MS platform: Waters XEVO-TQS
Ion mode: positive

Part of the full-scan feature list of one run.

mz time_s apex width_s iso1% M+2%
245.580 228 1.3e8 54 - -
333.442 228 1.3e8 144 - -
333.568 230 1.3e8 134 - -
333.001 230 1.3e8 134 - -
246.022 230 1.3e8 40 - -
245.959 230 1.3e8 40 - -
245.896 230 1.3e8 38 - -
245.833 230 1.3e8 38 - -
245.770 230 1.3e8 38 - -
245.707 230 1.3e8 40 - -
246.085 230 1.3e8 42 - -
246.337 230 1.3e8 38 - -
246.274 230 1.3e8 40 - -
246.211 230 1.3e8 40 - -
246.148 230 1.3e8 42 - -
331.740 230 1.3e8 140 - -
246.400 232 1.3e8 32 29 -
359.976 236 1.3e8 187 - -
359.850 236 1.3e8 182 - -
359.913 236 1.3e8 185 - -
360.732 236 1.3e8 154 - -
360.669 236 1.3e8 185 - -
246.463 236 1.3e8 22 30 -
361.237 236 1.3e8 42 50 -
244.509 236 1.2e8 30 - -
361.615 236 1.1e8 48 - -
246.526 236 9.5e7 22 46 -
246.589 236 7.3e7 22 - -
332.749 238 1.3e8 180 - -
333.316 238 1.3e8 154 43 -
333.379 238 1.3e8 142 29 -
333.442 238 1.3e8 144 28 -
333.505 238 1.3e8 140 - -
332.875 238 1.3e8 154 - -
332.938 238 1.3e8 142 - -
333.190 238 1.3e8 140 - -
333.253 238 1.3e8 142 59 -
332.812 238 1.3e8 178 - -
360.795 238 1.3e8 66 - -
360.859 238 1.3e8 52 - -
361.426 238 1.3e8 46 - -
360.922 238 1.3e8 50 - -
361.300 238 1.3e8 48 32 -
361.363 238 1.3e8 50 24 -
360.985 238 1.3e8 48 - -
361.489 238 1.3e8 50 - -
361.111 238 1.3e8 44 - -
361.174 238 1.2e8 44 73 -
361.048 238 1.2e8 50 - -
361.552 238 1.2e8 48 - -
333.568 240 1.3e8 134 23 -
333.001 240 1.3e8 134 - -
333.064 240 1.3e8 134 - -
333.127 240 1.3e8 134 - -
333.694 240 1.2e8 46 26 -
333.631 242 1.3e8 66 22 -
304.198 242 1.3e8 44 43 -
304.009 242 1.1e8 42 - -
303.819 242 9.0e7 40 - -
304.324 244 1.3e8 44 29 -
304.450 244 1.3e8 42 25 -
304.387 244 1.3e8 40 27 -
304.261 244 1.3e8 44 38 -
304.135 244 1.3e8 40 - -
304.072 244 1.2e8 42 - -
304.513 244 1.2e8 46 26 -
303.945 244 1.1e8 42 - -
304.576 244 1.1e8 44 30 -
303.882 244 1.1e8 42 - -
304.639 244 8.3e7 42 39 -
303.756 244 7.0e7 38 - -
261.275 262 1.3e8 98 - -
261.212 262 1.3e8 100 - -
261.149 262 1.3e8 100 - -
261.086 262 1.3e8 100 - -
261.023 262 1.3e8 102 - -
260.960 262 1.3e8 98 - -
260.834 262 1.3e8 98 - -
261.338 264 1.3e8 98 - -
260.897 264 1.3e8 98 - -
260.708 264 1.3e8 76 - -
260.771 264 1.3e8 98 - -
261.401 266 1.3e8 70 - -
260.645 266 1.3e8 70 - -
331.803 266 1.3e8 191 - -
261.464 272 1.3e8 50 - -
260.582 272 1.3e8 52 - -
261.527 276 1.3e8 38 - -
260.519 276 1.1e8 36 - -
113.777 278 1.3e8 16 - -
113.840 278 1.3e8 16 - -
113.903 278 1.3e8 18 - -
113.966 278 1.3e8 18 - -
114.029 278 1.3e8 18 - -
114.092 278 1.3e8 18 - -
113.588 278 1.3e8 14 - -
113.651 278 1.3e8 16 - -
113.714 278 1.3e8 16 - -
114.155 278 1.3e8 18 - -
114.218 278 1.3e8 18 - -
114.281 278 1.3e8 18 - -
114.344 278 1.3e8 16 - -
114.407 278 1.3e8 16 - -
113.525 280 1.3e8 14 - -
114.470 280 1.3e8 12 - -
114.533 280 1.1e8 10 - -
115.100 280 9.7e7 10 - -
115.227 280 9.6e7 10 - -
115.037 280 9.2e7 10 - -
115.164 280 9.2e7 10 - -
114.974 280 8.9e7 10 - -
114.848 280 8.7e7 10 - -
115.290 280 8.7e7 10 - -
114.911 280 8.7e7 10 - -
114.785 280 8.1e7 10 - -
115.353 280 7.7e7 10 - -
114.722 280 7.5e7 10 - -
114.659 280 6.8e7 10 - -
360.354 282 1.3e8 195 - -
360.480 282 1.3e8 191 - -
261.653 282 1.3e8 28 - -
262.220 282 9.7e7 28 24 -
262.409 282 7.6e7 28 33 -
360.417 284 1.3e8 193 - -
360.165 284 1.3e8 193 - -
360.228 284 1.3e8 193 - -
261.590 284 1.3e8 32 - -
331.803 284 1.3e8 191 - -
261.716 284 1.0e8 28 - -
262.157 284 1.0e8 28 28 -
262.283 284 1.0e8 28 24 -
261.968 284 9.8e7 28 50 -
261.905 284 9.5e7 28 - -
262.094 284 9.5e7 30 37 -
262.031 284 9.3e7 30 39 -
261.779 284 9.1e7 28 - -
261.842 284 8.9e7 28 - -
262.346 284 8.9e7 28 29 -
360.102 286 1.3e8 193 - -
360.291 286 1.3e8 193 - -
360.039 288 1.3e8 189 - -
360.543 288 1.3e8 191 - -
360.039 296 1.3e8 189 - -
332.686 296 1.3e8 191 - -
360.606 296 1.3e8 189 - -
201.080 298 6.4e7 8 - -
83.014 302 8.4e7 8 - -
83.077 302 8.1e7 8 - -
82.951 302 7.9e7 8 - -
83.140 302 7.8e7 8 - -
82.888 302 7.6e7 8 - -
82.825 302 7.6e7 8 - -
83.203 302 7.5e7 8 - -
82.762 302 7.4e7 8 - -
82.699 302 7.4e7 8 - -
83.266 302 7.4e7 8 - -
82.636 302 6.4e7 8 - -
83.329 302 6.4e7 8 - -
359.976 308 1.3e8 187 - -
360.606 310 1.3e8 189 - -
359.976 316 1.3e8 187 - -
359.976 324 1.3e8 187 - -
331.803 334 1.3e8 191 - -
125.249 336 1.3e8 18 - -
124.997 336 1.3e8 18 - -
125.060 336 1.3e8 20 - -
124.934 336 1.3e8 18 - -
125.123 336 1.3e8 18 - -
125.186 336 1.3e8 18 - -
125.312 336 1.3e8 18 - -
124.808 336 1.3e8 18 - -
124.871 336 1.3e8 18 - -
125.439 338 1.3e8 14 - -
125.376 338 1.3e8 18 - -
124.556 338 1.3e8 14 - -
124.619 338 1.3e8 18 - -
124.682 338 1.3e8 18 - -
124.745 338 1.3e8 18 - -
125.502 338 8.6e7 12 - -
124.493 338 6.4e7 12 - -
143.026 340 7.9e7 14 - -
143.089 340 7.8e7 14 - -
143.152 340 7.8e7 14 - -
143.215 340 7.8e7 14 - -
142.963 340 7.7e7 14 - -
142.900 340 7.6e7 14 - -
142.837 340 7.5e7 14 - -
142.774 340 7.2e7 14 - -
142.711 340 7.2e7 14 - -
143.278 340 7.1e7 14 - -
143.341 340 7.1e7 12 - -
142.647 340 6.2e7 14 - -
175.237 342 9.5e7 12 - -
175.047 342 9.3e7 10 17 -
175.110 342 9.2e7 12 - -
175.173 342 9.2e7 10 - -
174.984 342 8.7e7 10 34 -
174.858 342 8.4e7 12 - -
174.795 342 8.4e7 10 - -
174.732 342 8.3e7 10 - -
175.300 342 8.3e7 10 - -
174.921 342 8.3e7 12 - -
175.363 342 7.0e7 12 - -
174.669 342 6.7e7 12 - -
174.606 342 6.3e7 10 - -
203.097 360 7.1e7 12 17 -
202.908 360 6.7e7 12 - -
203.223 360 6.6e7 12 - -
203.286 360 6.5e7 12 - -
203.034 360 6.5e7 12 26 -
203.160 360 6.3e7 12 - -
282.138 364 1.3e8 44 - -
282.075 364 1.3e8 44 - -
282.012 364 1.3e8 44 - -
281.949 364 1.3e8 42 - -
281.886 364 1.3e8 42 - -
282.327 364 1.3e8 42 - -
282.264 364 1.3e8 44 - -
282.201 364 1.3e8 44 - -
142.900 366 1.3e8 20 - -
142.837 366 1.3e8 20 - -
142.711 366 1.3e8 20 - -
142.647 366 1.3e8 18 - -
142.774 366 1.3e8 20 - -
142.963 366 1.3e8 20 - -
143.341 366 1.3e8 20 - -
143.278 366 1.3e8 20 - -
143.215 366 1.3e8 20 - -
143.152 366 1.3e8 20 - -
143.089 366 1.3e8 20 - -
143.026 366 1.3e8 20 - -
142.584 366 1.3e8 16 - -
142.521 366 1.1e8 14 - -
143.404 368 1.3e8 16 - -
143.467 368 1.3e8 14 - -
124.997 368 8.5e7 14 - -
125.123 368 8.4e7 14 - -
125.249 368 8.3e7 14 - -
124.934 368 8.2e7 14 - -
125.060 368 8.1e7 14 - -
125.186 368 8.0e7 14 - -
143.530 368 8.0e7 14 - -
124.871 368 7.8e7 14 - -
124.808 368 7.4e7 14 - -
125.312 368 7.2e7 14 - -
124.745 368 7.1e7 14 - -
124.682 368 6.5e7 14 - -
332.623 370 1.3e8 197 - -
320.017 370 6.6e7 28 - -
331.867 374 1.3e8 195 - -
131.994 384 1.3e8 98 - -
131.931 384 1.3e8 98 - -
131.868 384 1.3e8 98 - -
131.805 384 1.3e8 98 - -
131.742 384 1.3e8 94 - -
131.679 384 1.3e8 94 - -
131.553 384 1.3e8 92 - -
131.616 384 1.3e8 94 - -
132.057 384 1.3e8 98 - -
132.436 384 1.3e8 90 - -
132.373 384 1.3e8 94 - -
132.310 384 1.3e8 94 - -
132.247 384 1.3e8 98 - -
132.183 384 1.3e8 98 - -
132.120 384 1.3e8 98 - -
282.453 384 1.3e8 16 39 -
282.390 384 1.3e8 40 35 -
282.138 384 1.3e8 44 - -
282.075 384 1.3e8 44 - -
282.012 384 1.3e8 44 - -
281.949 384 1.3e8 42 - -
281.822 384 1.3e8 42 - -
281.759 384 1.3e8 42 - -
281.696 384 1.3e8 42 - -
281.633 384 1.3e8 18 - -
281.886 384 1.3e8 42 - -
282.327 384 1.3e8 42 37 -
282.264 384 1.3e8 44 40 -
282.201 384 1.3e8 44 49 -
282.516 384 1.3e8 12 41 -
113.903 384 1.2e8 24 - -
114.218 384 1.2e8 22 - -
282.579 384 1.2e8 14 46 -
114.029 384 1.1e8 44 - -
113.840 384 1.1e8 22 - -
113.777 384 1.0e8 16 - -
282.642 384 8.7e7 12 - -
113.588 384 7.1e7 20 - -
320.080 384 6.4e7 14 - -
149.960 384 6.3e7 14 - -
150.149 384 6.2e7 14 - -
451.676 386 1.3e8 8 43 -
451.613 386 1.3e8 8 - -
451.739 386 1.3e8 8 38 -
452.369 386 1.3e8 8 37 -
452.306 386 1.3e8 8 35 -
414.177 386 1.3e8 16 - -
414.114 386 1.3e8 16 - -
414.051 386 1.3e8 16 - -
413.988 386 1.3e8 16 - -
413.925 386 1.3e8 16 - -
413.862 386 1.3e8 16 - -
413.799 386 1.3e8 16 - -
413.736 386 1.3e8 16 - -
413.673 386 1.3e8 14 - -
413.610 386 1.3e8 14 - -
414.240 386 1.3e8 16 - -
414.618 386 1.3e8 12 - -
414.555 386 1.3e8 12 - -
414.492 386 1.3e8 14 - -
414.429 386 1.3e8 14 - -
414.366 386 1.3e8 16 73 -
414.303 386 1.3e8 16 - -
452.432 386 1.3e8 8 33 -
451.550 386 1.3e8 8 - -
413.547 386 1.3e8 12 - -
114.155 386 1.2e8 22 - -
114.092 386 1.2e8 24 - -
113.966 386 1.1e8 44 - -
452.495 386 1.1e8 8 44 -
114.281 386 1.1e8 24 - -
113.714 386 9.6e7 22 - -
114.344 386 9.2e7 16 - -
452.558 386 8.6e7 8 51 -
113.651 386 8.6e7 22 - -
452.621 386 6.6e7 8 70 -
413.106 390 1.3e8 12 - -
413.295 390 1.3e8 12 - -
413.169 390 1.3e8 14 - -
413.043 390 1.3e8 12 - -
413.232 390 1.3e8 12 - -
412.980 390 1.3e8 12 78 -
412.854 390 1.2e8 12 - -
413.358 390 1.2e8 12 - -
412.917 390 1.2e8 12 - -
412.791 390 1.2e8 12 - -
413.421 390 1.0e8 12 - -
412.728 390 1.0e8 12 - -
412.665 390 9.9e7 12 - -
412.602 390 7.3e7 12 - -
332.497 392 1.3e8 40 - -
332.560 392 1.3e8 40 - -
332.434 392 1.3e8 40 - -
332.371 392 1.3e8 40 - -
332.308 392 1.3e8 40 - -
332.245 392 1.3e8 40 - -
332.182 392 1.3e8 40 - -
263.166 392 1.1e8 16 - -
262.662 392 8.6e7 18 - -
332.623 394 1.3e8 40 - -
332.119 394 1.3e8 40 - -
332.056 394 1.3e8 40 - -
331.993 394 1.3e8 40 - -
331.930 394 1.3e8 40 - -
263.103 394 1.1e8 16 - -
263.229 394 1.1e8 16 - -
263.040 394 1.1e8 16 - -
262.977 394 1.1e8 16 - -
263.292 394 1.1e8 16 - -
262.914 394 1.1e8 16 - -
262.851 394 1.1e8 16 - -
262.788 394 1.1e8 14 - -
263.355 394 1.0e8 16 - -
262.725 394 9.3e7 16 - -
263.418 394 8.2e7 18 - -
262.599 394 7.1e7 16 - -
263.481 394 6.3e7 18 - -
331.867 396 1.3e8 38 - -
360.354 398 1.3e8 32 - -
360.417 398 1.3e8 32 - -
360.102 400 1.3e8 30 - -
332.686 400 1.3e8 32 - -
360.480 400 1.3e8 32 - -
360.228 400 1.3e8 32 73 -
360.039 402 1.3e8 30 - -
360.543 402 1.3e8 30 - -
360.165 402 1.3e8 32 - -
360.291 402 1.3e8 32 51 -
331.803 402 1.3e8 32 - -
360.606 402 1.3e8 30 - -
359.976 402 1.3e8 30 - -
359.913 402 1.3e8 30 - -
360.669 402 1.2e8 30 - -
332.812 402 1.1e8 30 - -
333.442 402 1.0e8 26 - -
333.316 402 9.8e7 26 24 -
333.379 402 9.8e7 30 - -
333.190 402 9.5e7 26 - -
332.875 402 9.4e7 28 - -
333.505 402 9.3e7 26 - -
332.938 402 9.2e7 26 - -
333.064 402 9.0e7 26 - -
333.001 402 8.8e7 28 - -
333.568 402 8.5e7 28 - -
332.749 404 1.3e8 28 - -
359.850 404 1.1e8 30 - -
333.253 404 1.0e8 26 33 -
331.740 404 9.5e7 28 - -
281.129 406 1.3e8 84 - -
281.192 406 1.3e8 84 - -
